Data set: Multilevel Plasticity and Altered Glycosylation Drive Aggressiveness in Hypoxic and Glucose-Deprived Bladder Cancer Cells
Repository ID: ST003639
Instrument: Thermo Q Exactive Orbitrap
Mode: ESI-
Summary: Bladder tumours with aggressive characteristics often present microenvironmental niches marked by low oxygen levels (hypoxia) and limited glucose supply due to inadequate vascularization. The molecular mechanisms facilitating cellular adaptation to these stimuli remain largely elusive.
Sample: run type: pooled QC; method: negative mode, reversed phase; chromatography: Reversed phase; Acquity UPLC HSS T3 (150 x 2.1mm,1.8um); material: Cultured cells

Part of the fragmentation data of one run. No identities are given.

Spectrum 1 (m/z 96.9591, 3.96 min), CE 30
96.9591;100%, 78.9579;28%, 79.9562;5%

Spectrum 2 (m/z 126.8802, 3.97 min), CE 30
126.8804;100%, 91.3312;7%, 51.5538;6%, 106.1853;6%, 83.8095;6%, 83.0494;6%

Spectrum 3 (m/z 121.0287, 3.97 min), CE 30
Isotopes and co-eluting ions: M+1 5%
121.0287;100%, 93.0335;17%, 75.0125;4%, 53.0198;3%

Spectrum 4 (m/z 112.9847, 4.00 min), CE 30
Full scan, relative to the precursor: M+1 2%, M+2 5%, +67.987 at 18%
68.9945;100%

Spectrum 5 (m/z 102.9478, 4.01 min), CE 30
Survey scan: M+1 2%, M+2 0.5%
87.9242;100%, 59.0126;11%, 99.7857;10%, 69.6397;10%, 52.3622;8%

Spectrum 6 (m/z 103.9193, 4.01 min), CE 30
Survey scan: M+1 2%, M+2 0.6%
103.9193;100%, 87.9244;6%, 79.9008;2%, 53.0454;2%

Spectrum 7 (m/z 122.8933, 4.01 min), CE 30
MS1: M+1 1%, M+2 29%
122.8934;100%, 78.9968;61%, 95.0133;14%, 94.9920;14%, 87.9244;8%

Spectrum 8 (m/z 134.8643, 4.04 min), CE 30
134.8646;100%, 90.9970;10%, 90.9234;3%, 91.9218;3%, 63.9994;2%, 72.9844;2%

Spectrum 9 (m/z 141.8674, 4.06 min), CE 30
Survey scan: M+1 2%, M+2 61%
141.8675;100%, 123.9012;44%, 126.7084;4%, 55.1388;3%

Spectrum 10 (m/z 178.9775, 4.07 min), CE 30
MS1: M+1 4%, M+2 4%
134.9872;100%, 90.9970;70%, 178.9774;12%, 104.9271;8%

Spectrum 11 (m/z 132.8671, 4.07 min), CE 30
132.8672;100%, 68.9946;14%, 112.9849;7%, 114.9593;2%, 78.0329;2%, 85.0312;2%, 71.0128;2%, 68.8782;1%

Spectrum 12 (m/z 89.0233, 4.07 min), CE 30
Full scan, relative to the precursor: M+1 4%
89.0234;100%, 71.0125;3%, 87.0077;2%, 55.8806;2%, 82.4810;2%

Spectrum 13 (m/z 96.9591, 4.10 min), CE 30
96.9591;100%, 78.9579;29%, 79.9562;6%

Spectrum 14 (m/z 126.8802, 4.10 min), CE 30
126.8803;100%, 100.5883;5%, 108.2658;5%, 78.3422;5%, 102.6991;5%, 57.5289;5%, 51.7500;5%, 78.0622;4%, 111.1881;4%

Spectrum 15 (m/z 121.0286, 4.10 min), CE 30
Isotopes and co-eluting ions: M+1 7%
121.0287;100%, 61.9870;4%, 70.0719;3%, 63.9337;3%

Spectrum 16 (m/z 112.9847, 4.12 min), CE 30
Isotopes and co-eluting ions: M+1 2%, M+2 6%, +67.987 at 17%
68.9946;100%

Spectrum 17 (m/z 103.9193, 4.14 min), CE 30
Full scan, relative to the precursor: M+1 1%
103.9193;100%, 87.9242;6%, 76.8248;3%, 71.1073;3%, 78.7462;2%, 52.3396;2%, 71.8926;2%, 50.6845;2%

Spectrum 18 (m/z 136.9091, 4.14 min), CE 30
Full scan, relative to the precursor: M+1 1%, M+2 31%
92.9189;100%, 93.0336;15%, 108.0207;6%

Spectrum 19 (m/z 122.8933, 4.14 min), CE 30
122.8934;100%, 78.9971;79%, 87.9240;26%, 95.0127;25%, 94.9918;18%, 56.0036;10%

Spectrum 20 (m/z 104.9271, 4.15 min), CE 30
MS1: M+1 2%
104.9269;100%, 87.9243;78%, 65.9706;8%

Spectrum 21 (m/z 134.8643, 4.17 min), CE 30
134.8647;100%, 90.9970;15%, 90.9236;3%, 91.9215;2%, 130.8978;2%, 63.9095;1%

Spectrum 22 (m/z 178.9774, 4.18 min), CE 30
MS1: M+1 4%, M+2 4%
134.9873;100%, 90.9971;69%, 178.9776;11%, 104.9271;7%

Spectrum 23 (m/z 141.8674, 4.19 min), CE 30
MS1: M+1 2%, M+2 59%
141.8676;100%, 123.9012;30%, 95.5526;4%, 137.5689;4%, 118.4637;4%, 74.7266;3%, 58.0561;3%, 53.1672;3%

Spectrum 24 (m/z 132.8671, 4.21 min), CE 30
132.8671;100%, 68.9946;14%, 115.0031;3%, 55.9279;1%, 89.9886;1%

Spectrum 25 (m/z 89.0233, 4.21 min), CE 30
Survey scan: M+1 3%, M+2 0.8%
89.0233;100%, 59.0124;4%, 85.0594;3%, 84.5707;3%, 64.1685;3%

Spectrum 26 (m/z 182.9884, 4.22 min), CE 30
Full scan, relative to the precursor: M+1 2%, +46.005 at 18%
112.9847;100%, 68.9946;56%, 94.9160;22%, 138.9643;10%, 138.9062;8%, 154.9597;5%

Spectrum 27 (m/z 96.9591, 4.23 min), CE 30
96.9591;100%, 78.9579;27%, 79.9563;5%

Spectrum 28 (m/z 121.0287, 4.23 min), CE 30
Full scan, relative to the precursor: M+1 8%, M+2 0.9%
121.0287;100%, 93.0334;7%, 97.9499;4%, 50.0227;3%

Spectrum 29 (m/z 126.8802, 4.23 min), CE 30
126.8802;100%, 74.9874;7%, 87.9149;6%, 59.0000;5%, 68.8805;5%

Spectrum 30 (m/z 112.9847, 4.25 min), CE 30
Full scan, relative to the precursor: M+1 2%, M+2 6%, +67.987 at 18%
68.9946;100%

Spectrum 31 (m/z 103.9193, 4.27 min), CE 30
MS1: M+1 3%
103.9193;100%, 87.9242;14%, 92.4553;2%, 55.3825;2%

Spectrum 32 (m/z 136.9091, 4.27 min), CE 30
92.9190;100%, 93.0334;23%, 108.0208;6%

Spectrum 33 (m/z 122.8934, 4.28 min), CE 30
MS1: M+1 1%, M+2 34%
122.8934;100%, 78.9968;65%, 95.0129;19%, 87.9244;18%, 94.9924;16%, 112.0379;9%, 58.0368;8%, 62.9311;7%

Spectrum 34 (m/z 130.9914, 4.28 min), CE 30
61.9871;100%, 102.9878;5%

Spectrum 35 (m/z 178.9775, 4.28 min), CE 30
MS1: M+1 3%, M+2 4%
134.9873;100%, 90.9971;71%, 178.9778;10%, 104.9271;6%

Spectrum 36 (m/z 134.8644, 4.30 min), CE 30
134.8646;100%, 90.9971;7%, 90.9237;3%, 111.9264;2%, 123.0435;2%

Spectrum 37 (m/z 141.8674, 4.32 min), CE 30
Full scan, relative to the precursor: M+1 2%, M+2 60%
141.8674;100%, 123.9012;28%, 92.6287;9%, 116.5052;5%, 58.7226;4%, 65.3718;4%, 65.8322;4%, 53.0873;4%, 53.1569;4%

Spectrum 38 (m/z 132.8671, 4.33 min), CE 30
132.8671;100%, 68.9946;17%, 112.9844;4%, 97.0919;2%

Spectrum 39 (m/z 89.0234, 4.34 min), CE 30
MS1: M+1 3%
89.0233;100%

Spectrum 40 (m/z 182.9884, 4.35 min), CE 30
112.9847;100%, 68.9946;64%, 94.9159;23%, 138.9641;12%, 138.9063;11%, 123.0078;9%, 153.0063;8%, 57.9744;5%, 154.9594;4%

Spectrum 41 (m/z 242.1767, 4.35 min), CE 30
242.1767;100%, 103.9193;80%, 181.1596;71%, 225.1499;57%, 149.9126;50%, 195.9059;28%, 213.9165;12%, 61.9870;9%, 146.9604;7%, 224.1662;7%, 174.9560;6%, 151.9147;6%

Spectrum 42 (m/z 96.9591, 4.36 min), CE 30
96.9590;100%, 78.9579;25%, 79.9562;5%

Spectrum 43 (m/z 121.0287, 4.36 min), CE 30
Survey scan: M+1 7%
121.0287;100%, 93.0336;4%, 95.1588;3%, 73.9170;3%

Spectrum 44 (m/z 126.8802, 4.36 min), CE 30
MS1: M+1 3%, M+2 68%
126.8804;100%, 83.0491;8%, 109.9823;7%, 80.9955;6%, 92.9492;6%

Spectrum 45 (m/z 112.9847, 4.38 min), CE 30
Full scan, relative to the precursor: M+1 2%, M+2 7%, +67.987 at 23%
68.9946;100%

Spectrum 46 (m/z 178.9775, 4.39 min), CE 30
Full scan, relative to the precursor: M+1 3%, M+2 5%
134.9872;100%, 90.9971;64%, 178.9774;11%, 104.9270;7%

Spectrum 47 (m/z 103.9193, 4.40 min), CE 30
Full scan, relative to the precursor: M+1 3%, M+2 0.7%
103.9193;100%, 87.9242;4%, 81.0515;3%, 54.9326;2%

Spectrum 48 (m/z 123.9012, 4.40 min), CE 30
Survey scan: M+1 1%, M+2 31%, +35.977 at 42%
87.9244;100%, 123.9015;22%, 105.9346;20%, 78.9967;16%, 120.1478;12%

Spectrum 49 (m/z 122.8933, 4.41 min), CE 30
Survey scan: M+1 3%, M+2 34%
122.8933;100%, 78.9968;89%, 87.9241;23%, 94.9919;17%, 95.0130;14%, 119.8572;10%

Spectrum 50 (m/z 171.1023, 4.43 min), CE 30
126.8802;100%, 127.1120;44%, 124.8904;39%, 171.1022;24%, 71.0491;21%, 153.0912;12%, 61.9870;6%, 125.0965;4%

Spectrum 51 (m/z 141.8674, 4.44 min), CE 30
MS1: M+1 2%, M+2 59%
141.8675;100%, 123.9011;42%, 116.0199;5%

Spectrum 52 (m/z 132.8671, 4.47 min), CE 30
132.8671;100%, 68.9946;12%, 112.9847;4%, 115.0025;2%, 102.9018;2%

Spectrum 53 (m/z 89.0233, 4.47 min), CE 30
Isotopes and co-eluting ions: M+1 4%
89.0233;100%, 81.4653;3%, 75.6269;3%, 81.2153;3%, 79.2461;3%, 59.2964;3%, 78.8477;2%, 63.9031;2%, 57.9783;2%

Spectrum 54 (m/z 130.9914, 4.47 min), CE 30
61.9871;100%, 102.9879;7%

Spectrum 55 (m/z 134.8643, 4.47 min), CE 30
134.8646;100%, 90.9973;14%, 90.9239;3%, 91.9224;2%

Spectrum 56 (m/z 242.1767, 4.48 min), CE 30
103.9193;100%, 149.9127;52%, 195.9057;28%, 242.1767;28%, 213.9165;18%, 181.1591;17%, 225.1502;15%, 61.9872;10%, 146.9607;8%, 151.9149;6%, 174.9561;5%

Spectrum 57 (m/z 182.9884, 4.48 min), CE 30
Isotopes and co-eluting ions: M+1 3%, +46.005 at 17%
112.9846;100%, 68.9945;60%, 94.9160;25%, 138.9062;13%, 138.9639;13%, 154.9605;7%, 57.9744;4%

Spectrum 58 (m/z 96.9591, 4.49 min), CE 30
96.9591;100%, 78.9579;24%, 79.9563;5%

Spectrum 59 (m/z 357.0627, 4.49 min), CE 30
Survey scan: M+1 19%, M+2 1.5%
121.0287;100%, 357.0629;11%, 165.1856;4%

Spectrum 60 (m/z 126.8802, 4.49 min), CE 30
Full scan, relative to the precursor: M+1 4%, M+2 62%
126.8801;100%, 83.0491;8%, 124.9907;6%, 118.0383;5%

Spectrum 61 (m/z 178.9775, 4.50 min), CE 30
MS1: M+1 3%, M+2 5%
134.9873;100%, 90.9970;62%, 178.9778;10%, 104.9270;9%

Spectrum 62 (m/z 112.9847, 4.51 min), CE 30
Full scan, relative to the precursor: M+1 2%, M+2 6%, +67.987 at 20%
68.9945;100%

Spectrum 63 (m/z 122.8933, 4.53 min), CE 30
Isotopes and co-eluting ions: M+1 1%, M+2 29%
122.8935;100%, 78.9969;48%, 94.9920;31%, 95.0128;13%, 87.9239;11%, 97.9372;8%, 71.0373;7%

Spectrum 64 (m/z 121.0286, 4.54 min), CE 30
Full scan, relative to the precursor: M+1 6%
121.0287;100%, 93.0334;8%, 115.9654;4%, 61.9872;4%

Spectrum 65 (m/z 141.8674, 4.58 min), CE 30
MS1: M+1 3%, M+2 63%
141.8676;100%, 123.9012;28%, 131.9668;5%, 86.0829;5%

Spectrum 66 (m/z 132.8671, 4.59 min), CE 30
132.8671;100%, 68.9945;15%, 112.9847;3%, 112.0570;2%

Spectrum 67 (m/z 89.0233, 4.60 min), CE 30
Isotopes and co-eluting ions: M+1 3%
89.0234;100%, 74.9678;3%, 74.9536;3%, 69.8832;2%

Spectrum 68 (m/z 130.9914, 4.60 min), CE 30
61.9871;100%, 102.9876;5%

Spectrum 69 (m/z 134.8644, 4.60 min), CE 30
134.8647;100%, 90.9972;12%, 90.9237;2%, 82.0158;2%, 74.1015;1%

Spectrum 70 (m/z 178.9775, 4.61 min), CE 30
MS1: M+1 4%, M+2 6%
134.9872;100%, 90.9971;70%, 178.9774;10%, 104.9271;8%

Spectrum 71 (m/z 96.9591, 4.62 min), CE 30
96.9591;100%, 78.9579;25%, 79.9562;6%

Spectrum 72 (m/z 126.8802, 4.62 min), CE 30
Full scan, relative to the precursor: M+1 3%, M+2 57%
126.8803;100%, 112.6986;6%, 120.3713;6%, 115.1718;6%, 61.3415;5%, 67.0592;5%

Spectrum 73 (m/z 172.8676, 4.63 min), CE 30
128.8773;100%, 154.9468;61%, 111.0808;7%

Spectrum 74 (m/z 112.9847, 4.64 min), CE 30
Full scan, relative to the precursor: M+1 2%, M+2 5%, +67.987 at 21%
68.9946;100%

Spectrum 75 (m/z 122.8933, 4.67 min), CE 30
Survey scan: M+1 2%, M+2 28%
122.8931;100%, 78.9970;61%, 87.9242;20%, 120.8766;12%, 94.9920;11%, 95.0125;9%

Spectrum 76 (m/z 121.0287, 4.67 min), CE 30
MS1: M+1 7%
121.0286;100%, 93.0335;16%, 100.9364;4%, 61.9872;4%, 57.9255;3%, 62.9510;3%

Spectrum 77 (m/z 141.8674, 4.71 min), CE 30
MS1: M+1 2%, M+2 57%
141.8675;100%, 123.9012;41%, 53.0506;4%

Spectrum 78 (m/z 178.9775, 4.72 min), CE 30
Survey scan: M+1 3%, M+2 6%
134.9873;100%, 90.9971;70%, 178.9778;11%, 104.9272;8%

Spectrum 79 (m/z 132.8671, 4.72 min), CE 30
132.8671;100%, 68.9946;14%, 91.0397;2%, 61.9279;1%

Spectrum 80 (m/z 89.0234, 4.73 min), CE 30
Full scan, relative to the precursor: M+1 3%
89.0234;100%, 75.2938;3%, 76.5164;3%, 55.4678;2%, 73.4119;2%

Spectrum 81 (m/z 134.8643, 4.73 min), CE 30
134.8646;100%, 90.9971;10%, 90.9238;2%, 114.0938;2%, 112.0209;2%, 69.9857;1%, 85.0097;1%

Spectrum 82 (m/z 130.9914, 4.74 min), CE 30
61.9871;100%, 102.9878;7%

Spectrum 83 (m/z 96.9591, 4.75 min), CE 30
96.9591;100%, 78.9579;23%, 79.9562;5%

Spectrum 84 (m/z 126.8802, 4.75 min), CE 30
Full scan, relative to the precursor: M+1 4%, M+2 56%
126.8803;100%, 56.9516;5%, 66.9001;4%

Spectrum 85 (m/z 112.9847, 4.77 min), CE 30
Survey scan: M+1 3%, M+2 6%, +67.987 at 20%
68.9946;100%

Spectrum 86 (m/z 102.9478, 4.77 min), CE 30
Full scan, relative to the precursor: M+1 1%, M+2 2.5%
87.9241;100%, 59.0126;13%, 54.5079;11%, 60.1430;11%, 52.8383;9%

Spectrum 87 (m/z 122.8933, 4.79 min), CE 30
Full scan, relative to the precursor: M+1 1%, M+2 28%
122.8931;100%, 78.9969;30%, 87.9243;26%, 95.0578;13%, 112.1017;13%, 95.0130;12%, 94.9562;11%, 53.0356;11%, 85.8969;10%, 52.8985;9%

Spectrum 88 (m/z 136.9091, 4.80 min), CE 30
92.9189;100%, 93.0334;17%

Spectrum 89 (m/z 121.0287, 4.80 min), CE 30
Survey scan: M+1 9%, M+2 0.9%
121.0286;100%, 93.0336;19%, 100.8732;4%, 101.8956;4%

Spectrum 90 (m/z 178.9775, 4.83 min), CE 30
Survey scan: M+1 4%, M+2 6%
134.9873;100%, 90.9971;69%, 104.9272;11%, 178.9778;11%

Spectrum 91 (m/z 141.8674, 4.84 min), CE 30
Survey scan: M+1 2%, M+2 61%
141.8673;100%, 123.9012;36%, 66.9964;5%, 54.0624;4%
